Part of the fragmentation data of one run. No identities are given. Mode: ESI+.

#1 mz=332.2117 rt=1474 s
strong (>30%): 98.9846 260.8748 270.2697 304.8648 332.2124
medium (5-30%): 259.8777 268.2636 269.2667 286.8541 303.8676

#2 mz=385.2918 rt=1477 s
strong (>30%): 59.0500 324.3259 385.2928
medium (5-30%): 59.0612 117.0913 276.8707 325.3288
weak (<5%): 60.0815 104.1073 285.1309

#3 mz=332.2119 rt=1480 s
strong (>30%): 98.9846 260.8748 270.2698 304.8645 332.2124
medium (5-30%): 259.8778 269.2669 271.2724 286.8539 303.8673

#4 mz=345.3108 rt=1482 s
strong (>30%): 284.2582
medium (5-30%): 255.1565 266.2481 273.1675 283.2460 285.1732 285.2610 287.1464 293.1097 303.1838

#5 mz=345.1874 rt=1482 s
strong (>30%): 284.2584 345.1843
medium (5-30%): 255.1559 266.2480 283.2462 285.1730 285.2619 287.1463 293.1103 303.1841

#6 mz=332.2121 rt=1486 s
strong (>30%): 270.2699 304.8647 332.2125
medium (5-30%): 98.9846 259.8780 260.8749 269.2668 286.8543 303.8676 305.2171

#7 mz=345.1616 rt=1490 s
strong (>30%): 284.2583
medium (5-30%): 57.0707 67.0056 255.1566 266.2476 283.2463 285.1736 293.1096 303.1844 311.1201

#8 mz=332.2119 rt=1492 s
strong (>30%): 98.9847 270.2701 304.8649 332.2127
medium (5-30%): 259.8784 260.8749 269.2669 286.8540 303.8680 305.2168

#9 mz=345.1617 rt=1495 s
strong (>30%): 284.2584
medium (5-30%): 67.0055 255.1566 266.2480 283.2460 285.1737 285.2616 293.1097 303.1841 311.1219

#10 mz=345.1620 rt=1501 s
strong (>30%): 284.2584
medium (5-30%): 66.8950 255.1568 266.2481 283.2454 285.1737 285.2613 287.1470 293.1102 303.1839

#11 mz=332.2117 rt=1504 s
strong (>30%): 98.9846 260.8747 270.2698 304.8646 332.2125
medium (5-30%): 259.8776 268.2632 269.2667 286.8538 303.8671

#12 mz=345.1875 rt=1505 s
strong (>30%): 284.2584 345.1870
medium (5-30%): 255.1564 266.2482 283.2458 285.1734 285.2607 287.1470 293.1097 303.1846

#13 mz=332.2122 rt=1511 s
strong (>30%): 98.9846 260.8748 270.2699 304.8647 332.2124
medium (5-30%): 259.8775 268.2634 269.2666 286.8537 303.8675

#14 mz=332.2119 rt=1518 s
strong (>30%): 98.9845 260.8748 270.2698 304.8645 332.2123
medium (5-30%): 259.8776 268.2632 269.2666 286.8539 303.8672

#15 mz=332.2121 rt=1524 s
strong (>30%): 98.9846 260.8748 270.2699 304.8647 332.2125
medium (5-30%): 259.8777 268.2639 269.2668 286.8541 303.8676

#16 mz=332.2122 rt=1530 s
strong (>30%): 98.9846 260.8748 270.2699 304.8648 332.2125
medium (5-30%): 259.8775 268.2637 269.2668 286.8539 303.8675

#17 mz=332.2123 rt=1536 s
strong (>30%): 98.9846 270.2699 304.8647 332.2125
medium (5-30%): 259.8775 260.8749 268.2632 269.2668 286.8540 303.8673

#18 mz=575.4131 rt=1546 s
strong (>30%): 575.4139
medium (5-30%): 104.1074
weak (<5%): 86.0056 184.0737 429.2883

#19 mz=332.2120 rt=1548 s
strong (>30%): 98.9846 260.8747 270.2699 304.8645 332.2124
medium (5-30%): 259.8780 268.2632 269.2668 286.8543 303.8675

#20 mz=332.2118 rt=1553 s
strong (>30%): 98.9845 260.8748 270.2697 304.8644 332.2122
medium (5-30%): 259.8777 268.2633 269.2665 286.8535 303.8678

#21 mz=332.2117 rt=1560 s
strong (>30%): 98.9846 260.8749 270.2699 304.8647 332.2126
medium (5-30%): 259.8775 268.2637 269.2667 286.8541 303.8675

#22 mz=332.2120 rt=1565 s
strong (>30%): 98.9846 260.8749 270.2699 304.8646 332.2125
medium (5-30%): 259.8776 268.2635 269.2667 286.8543 303.8675

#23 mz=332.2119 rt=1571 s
strong (>30%): 98.9846 260.8749 270.2699 304.8646 332.2124
medium (5-30%): 259.8780 268.2638 269.2668 286.8539 303.8677

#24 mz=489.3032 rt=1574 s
strong (>30%): 489.2995
medium (5-30%): 409.2273
weak (<5%): 89.0597 326.8111 334.8051 336.8007 343.1407 362.7808 383.2124 418.9920

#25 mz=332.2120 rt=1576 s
strong (>30%): 98.9846 260.8747 270.2698 304.8647 332.2125
medium (5-30%): 259.8776 268.2638 269.2667 286.8542 303.8675

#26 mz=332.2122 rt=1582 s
strong (>30%): 98.9846 260.8749 270.2699 304.8646 332.2124
medium (5-30%): 259.8775 268.2637 269.2669 286.8542 303.8674

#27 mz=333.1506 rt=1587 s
strong (>30%): 98.9846 260.8748 286.8539 304.8645 319.2115 333.1507
medium (5-30%): 242.8634 271.2738 305.8658 331.1348

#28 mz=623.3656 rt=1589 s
strong (>30%): 345.1412
medium (5-30%): 259.2051 277.2163 278.2192 327.1309 343.1439 344.1444 346.1443
weak (<5%): 193.1229 207.1387

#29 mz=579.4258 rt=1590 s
strong (>30%): 319.2117
medium (5-30%): 301.2007 320.2141 337.2220

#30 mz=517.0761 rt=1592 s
strong (>30%): 221.9504 277.2162 341.1455 343.1428 345.1413
medium (5-30%): 223.9474 277.9768 323.1351 342.1485 344.1446

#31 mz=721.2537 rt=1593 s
strong (>30%): 277.2165 333.1508 341.1452 343.1430 344.1446 345.1410
medium (5-30%): 259.2066 325.1328 334.1538 342.1508

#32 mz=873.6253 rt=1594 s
strong (>30%): 317.1784 335.1893
medium (5-30%): 318.1811
weak (<5%): 101.0602 341.1432

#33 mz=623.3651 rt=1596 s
strong (>30%): 345.1412
medium (5-30%): 175.1483 259.2057 277.2163 278.2197 327.1306 343.1435 344.1445 346.1450
weak (<5%): 207.1378

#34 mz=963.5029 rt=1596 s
strong (>30%): 341.1469 343.1432 344.1443 345.1411 685.2782 963.5065
medium (5-30%): 277.2162 323.1346 325.1324 342.1528

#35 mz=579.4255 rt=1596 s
strong (>30%): 319.2118
medium (5-30%): 301.2007 320.2141 337.2224

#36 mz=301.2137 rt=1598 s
strong (>30%): 240.2322
medium (5-30%): 241.2355

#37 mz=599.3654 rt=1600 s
strong (>30%): 344.1447 345.1411
medium (5-30%): 59.0500 259.2050 277.2160 321.1720 327.1308 339.1818 343.1437 346.1441

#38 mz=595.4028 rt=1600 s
strong (>30%): 317.1785 335.1893 341.1451
medium (5-30%): 277.2168 318.1818 323.1352 336.1928
weak (<5%): 342.1493

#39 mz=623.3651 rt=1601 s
strong (>30%): 345.1411
medium (5-30%): 175.1482 259.2058 277.2163 278.2194 327.1303 343.1440 344.1446 346.1452
weak (<5%): 326.1348

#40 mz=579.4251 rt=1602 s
strong (>30%): 319.2116
medium (5-30%): 301.2006 320.2141 337.2223

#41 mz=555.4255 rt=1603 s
strong (>30%): 319.2117
medium (5-30%): 301.2005 320.2140 337.2224
weak (<5%): 313.2225 341.1457

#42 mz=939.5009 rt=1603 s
strong (>30%): 341.1472 343.1431 345.1411 685.2825 939.5116
medium (5-30%): 277.2159 325.1312 339.1302 342.1533 344.1446

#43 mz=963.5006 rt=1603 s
strong (>30%): 341.1465 343.1436 344.1446 345.1409 685.2802 963.5046
medium (5-30%): 277.2164 323.1344 339.1311 342.1506

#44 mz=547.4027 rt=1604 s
strong (>30%): 184.0733 311.1892
medium (5-30%): 104.1073 293.1781 312.1929 329.1995

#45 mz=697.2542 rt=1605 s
strong (>30%): 277.2164 341.1457 343.1425 345.1411
medium (5-30%): 317.1787 323.1361 333.1512 335.1917 342.1505 344.1451

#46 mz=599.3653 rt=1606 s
strong (>30%): 345.1411
medium (5-30%): 59.0499 175.1483 259.2053 277.2162 278.2195 327.1310 343.1428 344.1444 346.1433

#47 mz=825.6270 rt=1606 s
strong (>30%): 317.1783 335.1894
medium (5-30%): 317.1452 318.1832 336.1927
weak (<5%): 315.1294

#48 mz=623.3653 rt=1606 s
strong (>30%): 345.1414
medium (5-30%): 259.2056 277.2165 278.2202 323.1959 327.1302 343.1443 344.1447 346.1452
weak (<5%): 175.1483

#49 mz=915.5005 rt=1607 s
strong (>30%): 341.1479 343.1438 345.1411 915.5088
medium (5-30%): 277.2162 323.1364 339.1277 342.1528 344.1447 661.2804

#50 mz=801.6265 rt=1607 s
strong (>30%): 311.1893
medium (5-30%): 293.1781 312.1928 329.1999

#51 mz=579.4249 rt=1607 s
strong (>30%): 319.2118
medium (5-30%): 301.2005 320.2147 324.2015 337.2221

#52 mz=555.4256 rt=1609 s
strong (>30%): 319.2117
medium (5-30%): 301.2006 313.2221 320.2140 337.2222

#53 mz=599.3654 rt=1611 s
strong (>30%): 344.1446 345.1412
medium (5-30%): 175.1483 193.1224 259.2057 277.2162 278.2192 327.1302 343.1442 346.1437

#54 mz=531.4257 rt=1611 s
strong (>30%): 295.2117 313.2223 331.2328
medium (5-30%): 277.1980 296.2141 314.2244
weak (<5%): 332.2351

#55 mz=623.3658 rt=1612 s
strong (>30%): 345.1412
medium (5-30%): 259.2057 277.2162 278.2202 311.1894 323.1957 327.1305 343.1436 344.1445 346.1446

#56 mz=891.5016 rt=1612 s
strong (>30%): 891.5078
medium (5-30%): 315.1303 317.1270 317.1467 319.1301 321.1415 637.2803 655.2911
weak (<5%): 318.1309 654.2989

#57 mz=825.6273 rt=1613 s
strong (>30%): 317.1450 317.1796 335.1901
medium (5-30%): 315.1299 318.1833 335.1550 336.1933

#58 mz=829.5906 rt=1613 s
strong (>30%): 321.1408 339.1505
medium (5-30%): 217.1944 235.2056 318.1289 319.1406 320.1454 321.1743 337.1528 338.1554

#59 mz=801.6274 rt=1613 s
strong (>30%): 311.1892
medium (5-30%): 293.1782 312.1926 329.1996

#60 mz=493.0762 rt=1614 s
strong (>30%): 317.1472 321.1411 335.1563 413.3236
medium (5-30%): 235.2054 315.1300 319.1463 320.1442 339.1515 493.0775

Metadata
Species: Bathymodiolus puteoserpentis
MS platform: Q Exactive
Preparation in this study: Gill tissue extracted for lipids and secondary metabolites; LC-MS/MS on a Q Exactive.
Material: gill tissue
Study: Bathymodiolus comp
Keywords: metabolomics
Accession: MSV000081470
